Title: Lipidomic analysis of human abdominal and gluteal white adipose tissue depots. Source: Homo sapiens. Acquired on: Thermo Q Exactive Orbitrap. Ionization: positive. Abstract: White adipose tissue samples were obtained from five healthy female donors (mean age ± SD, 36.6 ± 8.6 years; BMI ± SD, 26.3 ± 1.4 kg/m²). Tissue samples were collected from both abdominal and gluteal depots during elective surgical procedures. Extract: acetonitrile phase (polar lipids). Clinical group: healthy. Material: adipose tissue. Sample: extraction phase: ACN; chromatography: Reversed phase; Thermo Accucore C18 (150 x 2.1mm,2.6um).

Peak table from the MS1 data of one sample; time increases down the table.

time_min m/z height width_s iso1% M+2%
3.11 354.3373 1.0e5 19 - -
3.11 439.1514 7.6e4 88 - -
3.11 294.9396 6.2e4 91 - -
3.11 509.8763 5.1e4 96 - -
3.11 437.8758 4.4e4 22 - -
3.16 395.4004 5.0e5 11 - -
3.16 398.3638 2.9e5 22 - -
3.16 300.8960 1.8e5 123 - -
3.16 378.3584 1.6e5 24 - -
3.16 407.3374 1.5e5 11 - -
3.16 451.2313 1.4e5 123 - -
3.16 285.3352 1.3e5 222 - -
3.16 667.4804 8.3e4 51 - -
3.16 287.1492 5.9e4 110 - -
3.16 329.3613 5.9e4 19 - -
3.16 279.1808 5.7e4 123 - -
3.16 396.3683 5.3e4 24 - -
3.16 493.1236 5.3e4 75 - -
3.16 447.8448 5.3e4 118 - -
3.16 358.1510 4.9e4 16 - -
3.16 510.3916 4.2e4 83 - -
3.20 411.1727 1.3e5 16 - -
3.20 744.4454 1.3e5 16 - -
3.20 360.3633 1.3e5 11 - -
3.20 334.3319 1.1e5 19 - -
3.20 456.2311 8.8e4 14 - -
3.20 317.8863 8.6e4 120 - -
3.20 436.8714 7.0e4 86 - -
3.20 491.1132 6.5e4 86 - -
3.20 334.8764 5.8e4 83 - -
3.20 442.1257 5.1e4 43 - -
3.20 296.2309 4.8e4 43 - -
3.20 372.1670 4.3e4 48 - -
3.20 375.8448 4.0e4 14 - -
3.25 363.3112 4.9e5 11 - -
3.25 384.3114 1.9e5 19 - -
3.25 749.4011 1.8e5 22 - -
3.25 385.2106 1.7e5 96 - -
3.25 306.3007 1.4e5 19 - -
3.25 435.3459 1.4e5 14 - -
3.25 646.3812 6.6e4 115 - -
3.25 252.1892 6.5e4 118 - -
3.25 477.3594 6.4e4 11 - -
3.29 289.2742 3.5e5 38 21 -
3.29 412.3066 2.8e5 11 - -
3.29 311.2563 2.3e5 19 - -
3.29 518.3232 2.1e5 11 - -
3.29 352.2467 1.2e5 86 - -
3.29 409.3725 5.4e4 24 - -
3.29 469.3625 5.3e4 35 - -
3.29 545.4624 5.2e4 62 - -
3.29 261.1120 4.6e4 19 - -
3.34 645.4678 1.1e5 43 61 -
3.34 623.9555 1.0e5 27 - -
3.34 299.1108 9.4e4 126 - -
3.34 535.9033 8.0e4 32 - -
3.34 429.2621 7.4e4 40 - -
3.34 513.8897 6.9e4 27 - -
3.34 667.9825 6.7e4 48 - -
3.34 266.1734 6.5e4 112 - -
3.34 385.8737 6.3e4 104 - -
3.34 659.2887 6.0e4 40 - -
3.34 379.9175 5.6e4 110 - -
3.38 397.3795 3.9e5 16 - -
3.38 316.2848 1.6e5 16 - -
3.38 356.3894 1.1e5 152 - -
3.43 454.2930 3.9e5 13 - -
3.43 293.2114 2.4e5 16 - -
3.43 804.6034 2.3e5 16 - -
3.43 689.9963 2.2e5 21 - -
3.47 777.3842 5.1e5 11 - -
3.47 443.3353 4.7e5 11 - -
3.47 275.2585 4.0e5 13 - -
3.47 283.2638 2.4e5 99 - -
3.47 466.4113 2.4e5 16 - -
3.47 581.4014 2.3e5 19 - -
3.47 270.2431 2.3e5 13 - -
3.47 313.2379 2.2e5 19 - -
3.52 836.5048 5.7e5 13 82 -
3.52 480.3095 5.3e5 16 - -
3.52 756.4873 3.8e5 13 - -
3.52 728.4516 3.4e5 19 - -
3.52 760.5797 2.3e5 19 - -
3.52 391.8301 9.7e4 187 - -
3.56 758.4958 5.8e5 16 - -
3.56 421.3526 2.3e5 13 - -
3.56 260.1579 7.6e4 134 - -
3.60 377.3269 5.4e5 19 - -
3.60 286.2746 5.0e5 11 - -
3.60 682.3648 4.5e5 80 44 -
3.60 637.3065 2.7e5 56 43 -
3.60 408.2310 1.6e5 128 - -
3.60 388.2550 1.0e5 452 - -
3.60 429.2624 9.2e4 75 - -
3.65 337.2355 3.8e5 8 - -
3.65 360.3115 3.1e5 11 - -
3.65 332.2801 1.5e5 11 - -
3.65 659.2891 9.2e4 78 - -
3.65 420.2775 9.0e4 70 - -
3.65 411.1730 8.9e4 48 - -
3.65 304.8961 7.7e4 123 - -
3.69 558.4742 1.8e5 8 - -
3.69 378.3587 1.2e5 22 - -
3.69 371.3277 7.6e4 96 - -
3.69 860.5971 7.6e4 123 - -
3.69 398.3640 7.1e4 11 - -
3.74 463.3795 5.3e5 11 - -
3.74 534.4170 2.1e5 11 - -
3.74 306.8524 2.0e5 483 - -
3.74 351.3305 1.1e5 22 - -
3.74 702.5384 1.1e5 152 - -
3.74 659.5152 7.2e4 61 - -
3.74 642.4728 5.5e4 51 - -
3.74 270.2151 5.2e4 40 - -
3.78 464.3860 5.0e5 11 - -
3.78 430.3903 3.7e5 22 - -
3.78 370.4052 2.4e5 8 - -
3.78 584.4541 1.7e5 13 - -
3.78 362.8666 1.5e5 117 - -
3.78 311.2951 8.8e4 56 - -
3.78 461.8301 7.9e4 109 - -
3.78 790.5893 6.6e4 48 - -
3.78 317.1157 5.7e4 104 - -
3.78 450.3222 4.4e4 19 - -
3.83 734.3915 5.4e5 13 - -
3.83 506.3620 4.1e5 13 31 -
3.83 311.2566 1.7e5 40 - -
3.83 484.4176 1.4e5 11 - -
3.83 697.4397 9.6e4 37 - -
3.83 470.8526 8.4e4 32 - -
3.83 334.3319 7.2e4 24 - -
3.83 425.7759 6.0e4 24 - -
3.87 482.3623 5.5e5 13 31 -
3.87 547.3177 4.1e5 8 - -
3.87 390.3131 2.2e5 11 - -
3.87 412.2962 1.3e5 11 - -
3.92 716.5540 2.6e5 11 - -
3.92 510.3567 1.2e5 22 - -
3.92 453.3438 5.1e4 70 - -
3.92 255.1961 4.1e4 22 - -
3.96 328.3582 4.4e5 16 21 -
3.96 270.2799 2.7e5 13 - -
3.96 484.4376 2.2e5 19 - -
3.96 467.4584 1.7e5 11 - -
3.96 446.3493 1.4e5 13 - -
3.96 439.8168 8.0e4 72 - -
3.96 373.9006 7.2e4 123 - -
3.96 256.8511 7.2e4 56 - -
3.96 490.3755 6.1e4 32 - -
3.96 299.2224 5.5e4 67 - -
3.96 686.4979 5.0e4 22 - -
3.96 513.0954 5.0e4 19 - -
4.01 464.3157 2.5e5 11 - -
4.01 511.4849 1.8e5 13 - -
4.01 344.3168 1.7e5 11 - -
4.01 353.3426 9.3e4 43 - -
4.01 373.2961 4.7e4 56 - -
4.05 457.3513 1.2e5 16 - -
4.05 435.3706 1.2e5 27 - -
4.05 492.8855 1.1e5 344 - -
4.05 496.4049 7.0e4 11 - -
4.05 395.2892 6.7e4 56 - -
4.05 376.2706 5.9e4 51 - -
4.10 256.2642 3.2e5 11 - -
4.10 314.3425 2.5e5 8 - -
4.10 286.2299 2.2e5 16 - -
4.10 284.8705 1.5e5 294 - -
4.10 369.3849 1.2e5 16 - -
4.10 733.5200 1.1e5 11 66 -
4.10 398.4005 1.1e5 32 - -
4.10 650.4410 8.8e4 16 - -
4.10 358.1515 4.6e4 30 - -
4.14 298.3476 2.6e5 67 - -
4.14 424.8980 1.8e5 483 - -
4.14 711.5069 1.4e5 16 78 -
4.14 346.8809 7.6e4 123 - -
4.14 491.1131 6.0e4 56 - -
4.14 385.1548 4.4e4 32 - -
4.19 428.3748 3.3e5 11 - -
4.19 391.3428 2.5e5 19 - -
4.19 689.4942 2.1e5 32 78 -
4.19 344.2978 1.8e5 8 - -
4.19 308.2803 4.8e4 24 - -
4.23 749.4006 3.6e5 13 45 -
4.23 667.4808 2.6e5 35 57 -
4.23 518.3709 1.6e5 11 - -
4.23 546.4017 1.0e5 32 - -
4.23 772.4771 1.0e5 11 - -
4.23 476.3079 5.9e4 56 - -
4.23 401.1759 5.4e4 21 - -
4.27 270.3162 1.0e5 158 - -
4.27 370.3691 6.8e4 37 - -
4.27 306.2433 5.4e4 54 - -
4.27 336.1295 5.3e4 35 - -
4.27 499.0801 4.9e4 51 - -
4.32 376.3198 5.0e5 11 - -
4.32 354.3375 4.5e5 13 - -
4.32 326.3062 3.4e5 11 - -
4.32 645.4678 3.3e5 32 69 -
4.32 336.3269 2.1e5 11 - -
